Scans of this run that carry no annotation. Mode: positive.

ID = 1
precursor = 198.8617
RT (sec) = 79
MZ, rel_int
53.929, 1
61.978, 2
71.035, 2
80.948, 39
82.945, 100
82.979, 2
83.061, 2
87.912, 2
116.037, 2
129.160, 2
130.879, 2
155.984, 2
169.212, 2
172.225, 2
175.938, 2
178.913, 2
//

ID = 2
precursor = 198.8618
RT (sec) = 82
MZ, rel_int
51.011, 2
80.948, 11
82.945, 100
84.050, 2
99.107, 2
137.037, 3
143.109, 2
151.907, 3
164.987, 2
174.991, 3
//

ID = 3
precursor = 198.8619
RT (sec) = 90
MZ, rel_int
52.001, 3
63.072, 3
69.090, 3
80.948, 31
82.945, 100
86.994, 3
92.989, 3
93.044, 3
106.046, 3
110.888, 3
128.129, 3
159.075, 3
165.079, 3
174.179, 3
188.236, 3
195.794, 4
//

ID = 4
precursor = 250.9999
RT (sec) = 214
MZ, rel_int
67.043, 2
83.910, 3
98.984, 77
118.036, 3
118.845, 3
122.875, 2
123.058, 3
125.856, 3
127.835, 2
146.867, 2
166.109, 3
174.992, 100
200.888, 3
203.790, 17
203.875, 3
208.759, 3
232.937, 3
//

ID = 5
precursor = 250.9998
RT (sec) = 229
MZ, rel_int
57.001, 2
59.005, 2
63.096, 2
65.950, 2
68.095, 3
71.019, 2
78.079, 3
78.081, 2
82.876, 2
98.984, 74
118.085, 3
171.877, 2
174.992, 100
193.003, 3
203.793, 17
203.878, 4
//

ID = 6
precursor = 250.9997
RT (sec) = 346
MZ, rel_int
60.909, 2
64.094, 3
66.880, 3
82.006, 3
91.917, 3
98.984, 71
130.971, 3
133.863, 3
134.011, 3
134.167, 3
174.992, 100
197.117, 3
200.885, 5
203.791, 19
203.876, 3
223.831, 3
//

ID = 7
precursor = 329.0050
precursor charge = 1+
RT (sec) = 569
MZ, rel_int
85.955, 1
94.080, 1
98.984, 12
139.146, 1
174.992, 30
176.989, 13
195.123, 4
200.895, 3
203.789, 8
213.122, 1
217.966, 1
248.717, 1
251.000, 52
252.003, 9
252.257, 2
252.997, 100
255.792, 1
317.754, 1
//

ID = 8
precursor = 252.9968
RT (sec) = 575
MZ, rel_int
63.064, 6
72.884, 6
82.871, 6
87.986, 6
98.984, 100
113.839, 7
114.095, 6
147.959, 5
174.992, 65
176.989, 63
197.165, 6
200.801, 6
203.787, 40
216.044, 7
241.046, 5
//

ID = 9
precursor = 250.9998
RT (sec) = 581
MZ, rel_int
55.016, 3
67.884, 3
83.060, 3
92.962, 3
98.984, 71
123.840, 3
164.804, 3
174.992, 100
176.062, 3
179.783, 3
189.806, 3
190.000, 3
200.896, 3
203.788, 19
203.873, 4
226.932, 3
235.095, 3
//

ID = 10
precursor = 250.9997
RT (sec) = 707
MZ, rel_int
83.060, 4
86.955, 3
89.051, 3
98.984, 76
100.025, 3
107.052, 4
108.843, 3
116.027, 3
133.934, 3
134.952, 3
174.992, 100
175.914, 3
200.893, 6
203.792, 22
203.874, 3
226.056, 4
//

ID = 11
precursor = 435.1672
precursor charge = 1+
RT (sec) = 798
MZ, rel_int
203.792, 3
249.048, 2
267.059, 26
268.063, 1
290.075, 7
294.106, 11
308.031, 12
309.035, 1
331.127, 2
389.334, 1
390.110, 100
390.444, 1
390.885, 1
391.113, 13
391.284, 3
//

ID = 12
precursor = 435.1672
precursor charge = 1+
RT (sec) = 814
MZ, rel_int
203.794, 3
249.048, 1
267.059, 28
268.062, 2
290.075, 6
294.106, 13
295.110, 1
308.031, 12
331.126, 2
345.052, 1
389.344, 1
390.109, 100
390.444, 1
391.113, 15
391.284, 4
//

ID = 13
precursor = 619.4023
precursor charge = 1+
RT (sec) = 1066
MZ, rel_int
203.783, 11
217.074, 2
250.182, 2
252.262, 3
261.736, 2
294.014, 2
329.192, 3
387.236, 4
389.451, 4
391.284, 14
418.979, 2
445.278, 4
463.451, 2
467.410, 2
477.175, 2
487.320, 2
503.316, 4
519.273, 3
545.363, 4
561.361, 9
562.367, 3
619.401, 100
//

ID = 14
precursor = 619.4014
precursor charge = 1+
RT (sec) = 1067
MZ, rel_int
173.074, 7
200.901, 9
203.783, 40
203.867, 8
207.266, 7
228.899, 8
250.184, 7
290.094, 7
325.991, 7
340.006, 7
389.452, 9
391.284, 48
437.857, 7
440.031, 6
448.477, 12
451.352, 7
501.421, 7
533.288, 8
541.763, 7
561.359, 9
568.442, 6
619.402, 100
//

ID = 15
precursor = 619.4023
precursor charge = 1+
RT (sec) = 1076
MZ, rel_int
172.042, 2
200.902, 3
201.906, 3
203.787, 14
203.872, 3
252.266, 3
293.683, 2
338.420, 3
391.284, 15
414.202, 2
448.473, 4
487.327, 3
503.315, 5
519.276, 6
530.385, 3
545.362, 3
561.360, 9
563.377, 3
570.293, 3
587.863, 3
617.811, 3
619.402, 100
//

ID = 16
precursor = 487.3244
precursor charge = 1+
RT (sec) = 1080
MZ, rel_int
191.195, 6
203.778, 16
203.787, 23
257.300, 5
259.764, 4
271.151, 20
271.878, 5
293.343, 5
293.706, 5
297.095, 6
352.932, 5
368.894, 5
371.239, 10
387.236, 22
389.439, 9
391.284, 38
429.282, 100
430.284, 21
442.813, 5
445.277, 74
446.280, 15
448.476, 9
//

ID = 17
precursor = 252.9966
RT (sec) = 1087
MZ, rel_int
60.905, 1
61.886, 1
77.925, 1
83.060, 3
91.895, 1
98.984, 100
151.004, 1
161.156, 1
165.847, 1
171.907, 1
174.992, 70
175.995, 5
176.989, 64
185.134, 1
203.788, 8
229.289, 1
248.055, 1
//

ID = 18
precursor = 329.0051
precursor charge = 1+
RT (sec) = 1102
MZ, rel_int
98.984, 12
174.992, 32
175.995, 2
176.989, 15
203.788, 4
251.000, 54
252.003, 10
252.822, 1
252.997, 100
253.173, 1
//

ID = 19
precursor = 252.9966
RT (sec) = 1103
MZ, rel_int
63.060, 4
67.927, 3
83.060, 7
94.950, 3
98.984, 100
104.885, 3
111.018, 3
119.158, 3
124.942, 3
144.966, 3
161.881, 3
163.037, 3
174.992, 62
175.995, 6
176.989, 73
200.901, 6
203.786, 20
213.184, 3
219.794, 3
223.827, 3
226.157, 3
239.927, 3
//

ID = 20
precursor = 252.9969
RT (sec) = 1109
MZ, rel_int
73.900, 4
78.902, 5
98.984, 100
126.847, 4
162.907, 4
163.942, 5
174.992, 65
176.989, 66
179.108, 4
187.838, 5
203.786, 29
203.871, 7
226.029, 4
//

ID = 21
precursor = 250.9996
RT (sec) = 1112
MZ, rel_int
58.906, 2
65.957, 3
74.997, 3
75.907, 3
95.969, 2
98.984, 76
133.017, 2
165.885, 3
170.837, 3
173.195, 3
174.992, 100
180.901, 2
186.943, 2
189.169, 2
201.151, 2
202.247, 2
203.785, 16
203.868, 4
238.243, 3
//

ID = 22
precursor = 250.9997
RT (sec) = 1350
MZ, rel_int
55.892, 4
91.005, 4
98.984, 68
106.057, 4
112.114, 4
122.967, 3
166.109, 5
174.992, 100
188.222, 5
200.890, 6
203.787, 25
223.740, 4
228.912, 4
229.078, 5
233.036, 7
//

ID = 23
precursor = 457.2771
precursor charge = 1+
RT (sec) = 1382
MZ, rel_int
127.899, 6
149.194, 5
167.073, 5
195.124, 7
200.891, 7
203.784, 37
203.868, 7
236.797, 5
247.818, 5
293.772, 6
300.870, 5
307.177, 6
313.162, 100
314.166, 14
356.026, 6
369.225, 41
389.404, 9
420.260, 6
448.451, 11
//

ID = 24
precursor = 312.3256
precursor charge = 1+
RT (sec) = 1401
MZ, rel_int
88.031, 7
93.117, 6
102.091, 14
125.875, 6
128.856, 7
141.076, 5
156.171, 7
203.784, 43
203.868, 7
208.987, 6
252.246, 10
261.916, 7
266.127, 7
277.884, 7
302.727, 7
303.315, 6
312.325, 100
//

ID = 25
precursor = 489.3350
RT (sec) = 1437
MZ, rel_int
148.939, 6
165.863, 7
174.177, 6
195.102, 28
195.138, 7
203.778, 8
203.789, 36
203.812, 7
207.159, 7
225.244, 7
241.913, 9
251.839, 6
252.256, 10
256.722, 8
263.179, 16
291.211, 11
293.733, 8
383.258, 23
397.273, 100
445.144, 7
448.458, 15
471.325, 43
//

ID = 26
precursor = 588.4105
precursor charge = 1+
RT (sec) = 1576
MZ, rel_int
154.801, 6
178.107, 7
203.788, 35
249.908, 6
252.262, 6
305.912, 6
332.170, 23
350.183, 7
380.873, 6
391.284, 28
413.285, 8
418.137, 6
440.823, 6
448.466, 10
452.040, 6
467.196, 6
472.362, 100
473.366, 28
529.221, 17
538.165, 7
544.420, 12
588.409, 8
//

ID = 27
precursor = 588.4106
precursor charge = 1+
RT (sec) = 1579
MZ, rel_int
203.790, 29
203.875, 6
217.904, 5
252.259, 7
271.049, 5
322.651, 4
332.170, 19
350.179, 6
373.718, 5
389.376, 5
390.835, 5
448.455, 7
472.362, 100
473.366, 25
490.373, 6
503.282, 6
521.963, 5
529.223, 10
540.313, 6
544.418, 14
552.768, 5
566.597, 5
//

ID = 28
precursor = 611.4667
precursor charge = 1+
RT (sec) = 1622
MZ, rel_int
203.800, 17
259.206, 5
331.226, 5
333.242, 6
335.258, 13
337.273, 10
391.285, 11
487.341, 5
501.408, 10
519.418, 39
520.422, 7
533.175, 9
534.189, 7
537.428, 16
550.178, 20
551.194, 22
552.199, 9
592.188, 39
593.204, 36
593.455, 100
594.205, 6
594.458, 15
//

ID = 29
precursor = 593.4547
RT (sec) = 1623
MZ, rel_int
166.210, 2
200.904, 3
203.798, 14
203.883, 2
294.236, 2
322.797, 3
373.774, 3
448.461, 4
473.041, 3
474.305, 2
482.559, 2
501.410, 4
519.417, 9
532.173, 7
533.175, 100
534.158, 15
534.191, 83
535.193, 10
537.429, 6
551.186, 6
560.981, 3
575.446, 3
//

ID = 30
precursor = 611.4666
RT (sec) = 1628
MZ, rel_int
203.797, 18
259.206, 7
335.258, 12
337.274, 11
391.284, 20
501.408, 10
519.419, 34
520.423, 6
534.190, 16
535.198, 13
537.430, 14
550.179, 30
551.193, 56
552.196, 23
566.210, 7
567.225, 14
568.226, 8
592.190, 52
593.204, 97
593.456, 100
594.206, 15
594.458, 16
//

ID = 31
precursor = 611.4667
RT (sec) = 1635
MZ, rel_int
203.797, 18
259.205, 6
333.241, 7
335.258, 16
337.274, 10
391.284, 16
448.434, 6
501.407, 9
519.418, 35
520.422, 9
534.191, 12
535.195, 8
537.429, 16
550.177, 9
551.193, 36
552.196, 13
567.223, 12
592.189, 27
593.203, 54
593.455, 100
594.205, 10
594.459, 17
//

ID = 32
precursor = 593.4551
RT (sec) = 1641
MZ, rel_int
165.094, 6
184.112, 7
203.796, 39
242.297, 6
250.195, 6
252.259, 9
273.121, 6
294.819, 6
363.690, 6
389.424, 6
391.284, 38
427.206, 6
448.458, 13
476.570, 6
501.409, 9
504.784, 6
519.416, 11
533.177, 42
534.191, 100
535.194, 22
537.429, 10
538.203, 8
//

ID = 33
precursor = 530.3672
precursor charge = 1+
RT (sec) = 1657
MZ, rel_int
162.064, 5
200.907, 10
203.795, 35
203.879, 8
204.086, 10
264.107, 26
275.030, 5
319.038, 6
341.304, 23
369.300, 12
448.435, 10
456.535, 5
463.915, 5
470.347, 100
471.349, 29
477.508, 5
489.509, 5
513.515, 5
//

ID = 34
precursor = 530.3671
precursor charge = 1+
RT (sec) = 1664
MZ, rel_int
167.013, 3
190.071, 6
191.883, 3
200.905, 4
203.789, 23
204.087, 7
252.246, 5
257.984, 3
264.107, 35
285.302, 3
315.056, 4
341.305, 27
369.299, 19
370.859, 4
389.436, 5
448.438, 6
456.158, 3
470.346, 100
471.349, 23
473.000, 5
512.348, 4
526.939, 4
//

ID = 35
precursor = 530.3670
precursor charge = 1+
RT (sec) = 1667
MZ, rel_int
166.110, 4
200.904, 5
203.786, 8
203.794, 22
204.086, 9
207.137, 5
252.256, 7
264.107, 37
264.772, 4
277.167, 5
341.305, 21
349.682, 4
369.300, 11
389.442, 7
417.816, 4
448.454, 7
470.346, 100
471.349, 15
492.066, 4
500.792, 4
510.319, 4
527.086, 5
//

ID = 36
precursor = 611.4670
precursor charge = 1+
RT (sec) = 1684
MZ, rel_int
203.788, 36
203.872, 8
248.883, 6
258.109, 6
304.227, 5
333.241, 6
335.258, 13
337.274, 8
345.304, 5
389.450, 9
396.732, 6
469.375, 5
501.411, 10
508.002, 5
519.419, 35
520.421, 9
537.427, 17
538.429, 8
542.844, 5
584.874, 5
593.455, 100
594.459, 29
//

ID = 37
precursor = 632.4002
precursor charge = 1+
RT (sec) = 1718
MZ, rel_int
190.071, 55
203.787, 30
252.272, 6
288.108, 9
343.977, 5
348.129, 19
366.139, 49
367.140, 6
382.333, 6
391.284, 32
402.897, 5
425.327, 16
448.477, 11
478.330, 6
495.279, 6
530.368, 100
531.372, 22
538.203, 8
570.373, 5
572.079, 6
572.379, 29
610.951, 5
//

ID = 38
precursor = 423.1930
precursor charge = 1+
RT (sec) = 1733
MZ, rel_int
133.065, 26
153.039, 4
168.073, 4
197.823, 5
200.803, 4
200.807, 4
203.789, 28
203.875, 4
223.033, 4
239.149, 6
252.260, 7
279.174, 100
280.177, 18
286.123, 5
293.129, 6
293.207, 5
301.155, 50
302.161, 6
351.370, 4
381.077, 5
412.999, 5
//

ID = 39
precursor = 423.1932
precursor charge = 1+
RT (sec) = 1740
MZ, rel_int
113.868, 6
133.065, 25
141.093, 7
150.867, 6
162.974, 7
165.064, 7
188.123, 6
200.902, 7
200.949, 7
203.793, 40
203.878, 11
229.839, 6
237.977, 6
279.174, 100
280.178, 18
301.156, 54
302.160, 11
320.253, 7
333.395, 7
404.148, 6
415.878, 6
418.810, 6
//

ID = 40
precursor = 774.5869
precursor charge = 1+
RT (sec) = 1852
MZ, rel_int
203.799, 20
389.420, 6
391.283, 7
395.822, 4
448.471, 7
472.362, 63
473.367, 13
490.374, 17
491.376, 6
518.346, 100
519.348, 29
536.355, 12
624.437, 4
645.799, 7
652.495, 4
700.592, 4
714.845, 4
725.743, 4
730.594, 24
731.599, 18
737.843, 4
772.310, 4
//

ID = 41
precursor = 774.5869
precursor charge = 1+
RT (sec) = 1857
MZ, rel_int
203.803, 22
203.888, 7
260.234, 4
265.802, 4
354.157, 5
389.433, 6
391.281, 10
429.802, 4
448.474, 9
472.362, 64
473.365, 16
490.373, 23
518.346, 100
519.349, 33
520.357, 5
536.356, 16
599.966, 4
623.861, 4
645.804, 5
725.641, 6
730.594, 32
731.600, 12
//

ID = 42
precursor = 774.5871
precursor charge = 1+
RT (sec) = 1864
MZ, rel_int
203.802, 27
203.887, 6
208.075, 5
272.887, 4
297.945, 4
302.734, 6
389.443, 6
389.479, 5
391.283, 12
448.461, 7
472.362, 80
473.020, 6
473.365, 16
490.373, 21
497.228, 5
518.346, 100
519.349, 31
536.353, 12
617.828, 7
645.782, 7
730.596, 38
731.599, 21
//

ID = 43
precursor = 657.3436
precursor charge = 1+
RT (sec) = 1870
MZ, rel_int
199.057, 1
200.906, 1
203.800, 6
217.215, 1
228.776, 1
260.903, 1
293.753, 1
333.019, 1
347.094, 7
363.086, 2
391.283, 2
403.117, 2
405.136, 15
406.137, 2
407.396, 1
448.462, 2
494.202, 1
495.292, 100
496.295, 21
523.187, 1
536.332, 1
652.482, 2
//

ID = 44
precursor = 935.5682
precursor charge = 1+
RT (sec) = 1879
MZ, rel_int
405.136, 2
495.292, 8
496.295, 2
519.291, 3
655.328, 6
656.327, 1
657.343, 100
658.085, 1
658.347, 29
681.343, 41
682.347, 13
683.360, 2
773.515, 12
774.517, 6
//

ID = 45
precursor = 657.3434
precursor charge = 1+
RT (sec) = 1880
MZ, rel_int
203.800, 5
203.884, 1
293.685, 1
312.162, 1
347.094, 8
363.089, 2
391.284, 1
403.120, 2
405.136, 16
406.139, 2
448.456, 2
473.158, 1
494.493, 1
495.291, 100
495.772, 1
496.295, 18
601.316, 1
602.874, 1
//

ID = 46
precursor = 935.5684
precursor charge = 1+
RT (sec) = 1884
MZ, rel_int
347.094, 1
405.136, 2
495.292, 8
496.295, 2
519.292, 3
520.293, 1
655.328, 5
656.328, 1
657.343, 100
658.347, 30
659.034, 1
681.343, 40
682.347, 13
683.358, 2
773.514, 11
774.518, 5
//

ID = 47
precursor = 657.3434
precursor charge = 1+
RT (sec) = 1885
MZ, rel_int
200.906, 1
203.801, 6
216.859, 1
252.247, 1
347.094, 9
405.136, 14
406.139, 2
418.982, 1
428.048, 1
448.440, 2
494.276, 1
495.291, 100
496.295, 19
567.685, 1
645.756, 2
//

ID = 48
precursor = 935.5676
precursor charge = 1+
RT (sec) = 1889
MZ, rel_int
347.093, 1
405.136, 1
495.292, 7
496.296, 2
519.292, 3
655.328, 4
656.328, 1
657.343, 100
658.347, 26
681.343, 40
682.347, 13
683.361, 2
773.515, 12
774.518, 5
//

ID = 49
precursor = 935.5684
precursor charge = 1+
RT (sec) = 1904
MZ, rel_int
405.135, 2
495.292, 7
496.295, 2
519.292, 4
520.295, 1
655.328, 2
656.616, 1
657.343, 100
658.074, 1
658.347, 29
659.048, 1
681.343, 41
682.346, 13
773.514, 11
774.518, 4
//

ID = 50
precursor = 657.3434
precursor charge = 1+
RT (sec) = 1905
MZ, rel_int
200.909, 2
203.798, 8
252.254, 2
277.941, 1
347.094, 9
351.793, 1
365.104, 2
385.861, 1
389.446, 2
391.281, 2
405.136, 15
406.140, 2
419.802, 1
448.451, 2
494.913, 1
495.291, 100
496.165, 1
496.295, 20
523.804, 1
620.168, 1
645.774, 3
652.653, 2
//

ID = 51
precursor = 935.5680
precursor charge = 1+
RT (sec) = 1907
MZ, rel_int
405.136, 2
495.292, 7
496.296, 2
519.291, 3
645.779, 1
655.326, 2
657.343, 100
658.347, 29
681.343, 44
682.346, 13
773.514, 12
774.518, 5
//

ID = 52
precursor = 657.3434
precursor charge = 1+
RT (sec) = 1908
MZ, rel_int
200.910, 2
203.800, 8
203.885, 2
222.935, 1
225.075, 1
325.825, 1
347.094, 6
387.386, 1
389.417, 2
405.136, 15
406.142, 2
448.435, 3
477.043, 1
494.185, 2
495.291, 100
496.294, 21
600.975, 1
617.782, 2
627.692, 1
641.492, 2
645.748, 2
652.623, 2
//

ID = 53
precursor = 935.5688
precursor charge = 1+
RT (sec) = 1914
MZ, rel_int
347.092, 1
405.136, 1
448.452, 2
495.291, 7
496.293, 2
519.292, 3
645.774, 1
657.343, 100
658.079, 1
658.347, 28
658.570, 1
681.343, 39
682.347, 12
773.514, 11
774.516, 5
//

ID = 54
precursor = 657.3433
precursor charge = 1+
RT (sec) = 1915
MZ, rel_int
191.982, 2
203.800, 10
212.028, 2
259.864, 2
302.718, 2
306.192, 2
306.967, 2
347.094, 6
389.421, 4
402.336, 2
405.136, 16
440.530, 2
444.276, 2
447.435, 2
448.458, 4
495.291, 100
496.295, 20
589.756, 2
604.580, 2
617.783, 2
645.775, 2
//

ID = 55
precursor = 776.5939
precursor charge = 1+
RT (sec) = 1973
MZ, rel_int
200.910, 4
203.803, 16
313.273, 3
412.421, 3
448.454, 5
472.363, 69
473.367, 23
490.374, 20
491.376, 5
493.278, 5
518.347, 100
519.351, 37
520.352, 6
536.359, 11
537.363, 4
645.777, 3
716.458, 3
730.596, 35
730.932, 3
731.600, 17
732.606, 4
776.595, 20
//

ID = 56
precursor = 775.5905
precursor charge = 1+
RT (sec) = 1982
MZ, rel_int
200.913, 3
203.801, 15
373.691, 3
389.439, 4
442.402, 3
444.933, 3
448.458, 6
472.363, 71
473.367, 15
490.374, 20
491.380, 5
493.280, 6
518.348, 100
519.350, 33
520.355, 5
536.358, 9
551.529, 3
612.466, 5
645.769, 3
700.583, 5
730.596, 36
731.601, 19
//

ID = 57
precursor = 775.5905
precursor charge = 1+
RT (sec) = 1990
MZ, rel_int
200.911, 4
203.799, 17
203.884, 4
252.273, 3
313.274, 4
448.483, 6
458.351, 3
472.364, 61
473.367, 13
490.375, 17
491.380, 5
493.279, 4
495.294, 4
518.348, 100
519.352, 32
535.584, 3
536.357, 12
612.469, 3
645.815, 5
726.309, 3
730.599, 31
731.601, 18
//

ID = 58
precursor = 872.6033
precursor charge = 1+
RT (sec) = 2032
MZ, rel_int
252.234, 3
268.225, 3
309.729, 3
389.434, 3
418.056, 3
419.000, 3
448.416, 6
473.009, 3
485.780, 3
544.364, 100
545.368, 27
548.429, 3
562.260, 3
562.374, 11
564.313, 3
645.715, 5
711.751, 3
753.273, 3
803.651, 6
828.614, 26
829.618, 16
841.651, 3
//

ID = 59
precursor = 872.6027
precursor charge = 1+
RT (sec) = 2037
MZ, rel_int
250.175, 1
252.237, 1
389.431, 2
448.419, 2
544.364, 100
545.367, 27
547.549, 1
562.375, 8
563.376, 3
576.272, 2
645.731, 2
652.683, 2
727.649, 1
731.500, 2
758.881, 2
784.357, 2
816.440, 1
816.582, 2
828.614, 24
829.619, 12
830.367, 2
848.476, 2
//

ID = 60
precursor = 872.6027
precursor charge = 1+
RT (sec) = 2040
MZ, rel_int
269.258, 1
335.411, 1
336.986, 1
389.440, 1
448.430, 2
458.857, 1
509.619, 1
544.364, 100
545.367, 33
546.369, 5
552.280, 1
562.375, 11
563.381, 2
629.372, 1
645.737, 2
706.971, 1
798.600, 2
799.600, 1
803.646, 2
828.613, 24
829.617, 15
830.622, 4
//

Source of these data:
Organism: Chrysotila carterae
Mass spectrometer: LTQ Orbitrap
Sample: material: microalgal culture extract; strain: CCAP 961-5; extract: ethyl acetate
Dataset: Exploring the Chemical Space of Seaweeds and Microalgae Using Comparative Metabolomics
